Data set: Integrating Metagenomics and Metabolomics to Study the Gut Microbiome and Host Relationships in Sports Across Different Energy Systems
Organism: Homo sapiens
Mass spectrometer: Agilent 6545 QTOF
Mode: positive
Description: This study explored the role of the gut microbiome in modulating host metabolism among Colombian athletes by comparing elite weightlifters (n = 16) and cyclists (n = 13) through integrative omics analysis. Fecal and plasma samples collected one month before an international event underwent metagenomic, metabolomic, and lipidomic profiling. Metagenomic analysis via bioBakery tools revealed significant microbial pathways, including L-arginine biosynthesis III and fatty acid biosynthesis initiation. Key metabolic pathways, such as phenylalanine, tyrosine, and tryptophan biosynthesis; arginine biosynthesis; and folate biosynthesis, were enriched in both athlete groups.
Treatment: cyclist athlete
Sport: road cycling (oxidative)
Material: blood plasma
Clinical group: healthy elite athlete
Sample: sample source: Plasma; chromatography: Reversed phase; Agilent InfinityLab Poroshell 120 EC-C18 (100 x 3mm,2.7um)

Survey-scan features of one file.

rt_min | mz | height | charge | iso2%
19.07 | 191.874 | 1.3e3 | - | -
19.09 | 451.789 | 3.6e3 | - | -
19.09 | 71.961 | 1.2e3 | - | -
19.11 | 112.956 | 2.9e3 | - | -
19.11 | 81.947 | 2.4e3 | - | -
19.12 | 76.943 | 1.2e3 | - | -
19.16 | 105.945 | 2.4e3 | - | -
19.17 | 89.950 | 1.8e3 | - | -
19.19 | 107.950 | 2.4e3 | - | -
19.19 | 196.883 | 2.4e3 | - | -
19.22 | 87.945 | 1.9e3 | - | -
19.22 | 365.790 | 1.4e3 | - | -
19.24 | 69.934 | 2.4e3 | - | -
19.24 | 230.890 | 1.6e3 | - | -
19.24 | 141.958 | 1.3e3 | - | -
19.26 | 201.865 | 1.1e3 | - | -
19.29 | 540.644 | 1.1e3 | - | -
19.29 | 185.927 | 1.1e3 | - | -
19.29 | 290.796 | 1.1e3 | - | -
19.31 | 144.867 | 2.4e3 | - | -
19.31 | 364.790 | 1.8e3 | - | -
19.32 | 202.872 | 1.6e3 | - | -
19.32 | 131.974 | 1.5e3 | - | -
19.32 | 176.877 | 1.1e3 | - | -
19.34 | 97.932 | 2.6e3 | - | -
19.34 | 125.927 | 1.3e3 | - | -
19.34 | 159.874 | 1.1e3 | - | -
19.35 | 162.877 | 5.0e3 | - | -
19.35 | 195.875 | 1.7e3 | - | -
19.35 | 320.793 | 1.1e3 | - | -
19.37 | 90.974 | 2.5e3 | - | -
19.37 | 279.805 | 1.2e3 | - | -
19.37 | 334.787 | 1.2e3 | - | -
19.39 | 130.966 | 4.0e3 | - | -
19.39 | 74.953 | 2.4e3 | - | -
19.40 | 122.964 | 1.9e3 | - | -
19.42 | 73.954 | 3.8e3 | - | -
19.42 | 244.867 | 1.9e3 | - | -
19.42 | 613.637 | 1.4e3 | - | -
19.42 | 159.854 | 1.3e3 | - | -
19.42 | 435.719 | 1.2e3 | - | -
19.42 | 105.963 | 1.2e3 | - | -
19.42 | 496.711 | 1.1e3 | - | -
19.44 | 81.963 | 1.7e3 | - | -
19.44 | 177.885 | 1.4e3 | - | -
19.44 | 296.807 | 1.4e3 | - | -
19.44 | 170.867 | 1.3e3 | - | -
19.44 | 71.961 | 1.1e3 | - | -
19.45 | 180.887 | 2.4e3 | - | -
19.45 | 246.878 | 1.7e3 | - | -
19.45 | 246.892 | 1.2e3 | - | -
19.45 | 103.955 | 1.1e3 | - | -
19.45 | 453.728 | 1.1e3 | - | -
19.47 | 509.719 | 4.2e3 | - | -
19.47 | 206.917 | 3.7e3 | - | -
19.47 | 105.954 | 2.9e3 | - | -
19.47 | 334.836 | 2.4e3 | - | -
19.47 | 312.803 | 1.7e3 | - | -
19.47 | 88.968 | 1.6e3 | - | -
19.47 | 207.875 | 1.5e3 | - | -
19.47 | 111.968 | 1.4e3 | - | -
19.47 | 97.969 | 1.3e3 | - | -
19.47 | 284.807 | 1.2e3 | - | -
19.47 | 306.789 | 1.1e3 | - | -
19.49 | 161.870 | 5.0e3 | - | -
19.49 | 57.935 | 2.1e3 | - | -
19.49 | 160.862 | 1.6e3 | - | -
19.49 | 216.872 | 1.2e3 | - | -
19.50 | 88.952 | 6.9e3 | - | -
19.50 | 179.880 | 6.9e3 | - | -
19.50 | 208.883 | 4.0e3 | - | -
19.50 | 109.944 | 2.2e3 | - | -
19.50 | 88.959 | 2.0e3 | - | -
19.50 | 251.810 | 1.9e3 | - | -
19.50 | 248.863 | 1.3e3 | - | -
19.50 | 117.958 | 1.1e3 | - | -
19.50 | 201.864 | 1.1e3 | - | -
19.52 | 90.957 | 5.6e3 | - | -
19.52 | 100.948 | 4.9e3 | - | -
19.52 | 480.766 | 2.1e3 | - | -
19.52 | 55.942 | 2.0e3 | - | -
19.52 | 236.876 | 1.9e3 | - | -
19.52 | 507.724 | 1.6e3 | - | -
19.52 | 104.947 | 1.6e3 | - | -
19.52 | 114.966 | 1.3e3 | - | -
19.54 | 56.942 | 4.1e3 | - | -
19.54 | 178.872 | 3.9e3 | - | -
19.54 | 115.943 | 3.5e3 | - | -
19.54 | 74.945 | 2.2e3 | - | -
19.54 | 178.922 | 2.0e3 | - | -
19.54 | 89.950 | 1.4e3 | - | -
19.54 | 175.869 | 1.2e3 | - | -
19.54 | 324.802 | 1.1e3 | - | -
19.54 | 56.935 | 1.1e3 | - | -
19.54 | 118.954 | 1.1e3 | - | -
19.55 | 103.940 | 2.4e3 | - | -
19.55 | 67.935 | 2.3e3 | - | -
19.55 | 197.890 | 1.8e3 | - | -
19.55 | 568.639 | 1.1e3 | - | -
19.57 | 118.943 | 4.5e3 | - | -
19.57 | 177.864 | 4.1e3 | - | -
19.57 | 88.942 | 4.1e3 | - | -
19.57 | 100.932 | 2.8e3 | - | -
19.57 | 87.936 | 1.3e3 | - | -
19.59 | 116.972 | 3.4e3 | - | -
19.59 | 91.955 | 3.2e3 | - | -
19.59 | 79.942 | 3.1e3 | - | -
19.59 | 188.877 | 2.1e3 | - | -
19.59 | 102.955 | 1.2e3 | - | -
19.60 | 90.974 | 2.6e3 | - | -
19.60 | 143.859 | 2.3e3 | - | -
19.60 | 86.945 | 1.5e3 | - | -
19.60 | 88.969 | 1.2e3 | - | -
19.60 | 89.965 | 1.1e3 | - | -
19.62 | 86.937 | 3.8e3 | - | -
19.64 | 100.967 | 1.1e3 | - | -
19.65 | 90.957 | 4.9e3 | - | -
19.65 | 75.954 | 1.1e3 | - | -
19.72 | 101.941 | 1.7e3 | - | -
19.72 | 316.796 | 1.6e3 | - | -
19.72 | 83.941 | 1.6e3 | - | -
19.75 | 122.054 | 1.5e3 | - | -
19.77 | 136.909 | 1.3e3 | - | -
19.80 | 81.948 | 1.7e3 | - | -
19.80 | 95.952 | 1.1e3 | - | -
19.82 | 105.945 | 1.8e3 | - | -
19.83 | 102.013 | 1.4e3 | - | -
19.83 | 109.943 | 1.2e3 | - | -
19.87 | 75.974 | 1.3e3 | - | -
19.88 | 353.267 | 1.2e3 | - | -
19.92 | 99.976 | 2.2e3 | - | -
19.95 | 88.982 | 1.1e3 | - | -
19.97 | 177.885 | 1.2e3 | - | -
19.98 | 379.830 | 1.3e3 | - | -
20.03 | 154.919 | 1.0e3 | - | -
20.10 | 118.098 | 1.1e3 | - | -
20.26 | 97.007 | 1.9e3 | - | -
20.28 | 99.958 | 3.1e3 | - | -
20.28 | 100.948 | 1.7e3 | - | -
20.33 | 168.925 | 1.2e3 | - | -
20.44 | 75.974 | 1.4e3 | - | -
20.44 | 98.984 | 1.1e3 | - | -
20.48 | 183.912 | 1.1e3 | - | -
20.51 | 102.955 | 1.2e3 | - | -
20.54 | 100.945 | 1.3e3 | - | -
20.58 | 79.006 | 1.5e3 | - | -
20.58 | 67.998 | 1.3e3 | - | -
20.61 | 105.945 | 1.2e3 | - | -
20.63 | 58.998 | 1.1e3 | - | -
20.64 | 72.946 | 5.4e3 | - | -
20.66 | 84.937 | 1.7e3 | - | -
20.66 | 170.914 | 1.5e3 | - | -
20.67 | 60.995 | 1.1e3 | - | -
20.74 | 72.961 | 2.4e3 | - | -
20.74 | 100.948 | 1.5e3 | - | -
20.74 | 118.098 | 1.2e3 | - | -
20.76 | 83.930 | 1.2e3 | - | -
20.87 | 67.935 | 1.1e3 | - | -
20.94 | 80.993 | 1.1e3 | - | -
21.02 | 112.100 | 1.5e3 | - | -
21.17 | 79.006 | 1.5e3 | - | -
21.20 | 84.938 | 1.3e3 | - | -
21.24 | 93.984 | 2.2e3 | - | -
21.25 | 225.132 | 1.2e3 | - | -
21.29 | 56.942 | 1.5e3 | - | -
21.30 | 381.298 | 1.2e3 | - | -
21.32 | 122.052 | 1.1e3 | - | -
21.33 | 118.098 | 1.2e3 | - | -
21.37 | 124.957 | 1.3e3 | - | -
21.45 | 122.055 | 2.1e3 | - | -
21.47 | 112.099 | 1.4e3 | - | -
21.47 | 100.948 | 1.1e3 | - | -
21.48 | 156.974 | 1.5e3 | - | -
21.52 | 80.992 | 1.2e3 | - | -
21.55 | 137.964 | 1.3e3 | - | -
21.57 | 86.937 | 1.1e3 | - | -
21.65 | 83.930 | 1.0e3 | - | -
21.71 | 102.947 | 1.7e3 | - | -
21.83 | 243.006 | 1.0e3 | - | -
